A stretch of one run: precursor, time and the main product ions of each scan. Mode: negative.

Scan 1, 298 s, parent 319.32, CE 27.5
strong (>30%): 301.18
medium (5-30%): 257.26 275.21 302.24
weak (<5%): 119.94 137.06 169.08 276.13 283.06

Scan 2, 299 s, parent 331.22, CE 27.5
strong (>30%): 313.29
medium (5-30%): 314.27
weak (<5%): 331.26

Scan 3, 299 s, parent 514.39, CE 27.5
strong (>30%): 514.31
medium (5-30%): 353.34 496.26
weak (<5%): 351.21 352.64 354.31 369.32 370.52 371.34 412.33 432.46 495.07 497.43 512.28

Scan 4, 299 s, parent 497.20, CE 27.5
strong (>30%): 417.30
medium (5-30%): 171.85 173.03 418.34 479.27

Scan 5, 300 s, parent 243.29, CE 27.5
strong (>30%): 197.15
medium (5-30%): 99.01 127.13 198.15 207.15 223.18 224.24 225.19
weak (<5%): 97.00 226.17 243.15

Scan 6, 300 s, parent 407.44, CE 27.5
strong (>30%): 343.32 345.31
medium (5-30%): 251.31 289.24 325.28 327.30 344.29 346.35 353.35 371.23 389.24
weak (<5%): 354.35 363.32 372.19

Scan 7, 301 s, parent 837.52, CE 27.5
strong (>30%): 407.29 411.31 429.30
medium (5-30%): 408.31 409.33 412.36 430.40
weak (<5%): 345.19 410.25

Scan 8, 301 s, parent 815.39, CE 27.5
strong (>30%): 407.28

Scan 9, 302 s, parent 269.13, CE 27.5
strong (>30%): 169.06 251.14
medium (5-30%): 195.15 223.18 224.16 225.16 249.27 252.18
weak (<5%): 171.11 209.22 221.29 233.18 269.33

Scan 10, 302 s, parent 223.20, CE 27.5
strong (>30%): 141.02
medium (5-30%): 96.07 123.98 195.15 205.12
weak (<5%): 97.96 223.18

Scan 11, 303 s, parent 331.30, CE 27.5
strong (>30%): 313.26
medium (5-30%): 314.29
weak (<5%): 331.30

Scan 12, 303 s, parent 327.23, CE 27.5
strong (>30%): 295.21
medium (5-30%): 251.32 265.13 296.26 297.26 309.07
weak (<5%): 165.01 197.07 252.28 269.29 277.25 282.09 283.19 310.35

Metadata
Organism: Rattus norvegicus
Mass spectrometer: Thermo Q Exactive Orbitrap
Method: negative mode, reversed phase C18-PFP
Material: brain tissue
Sample: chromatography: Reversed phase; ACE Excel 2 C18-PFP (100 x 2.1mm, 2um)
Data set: Cocaine administration and withdrawal
Accession: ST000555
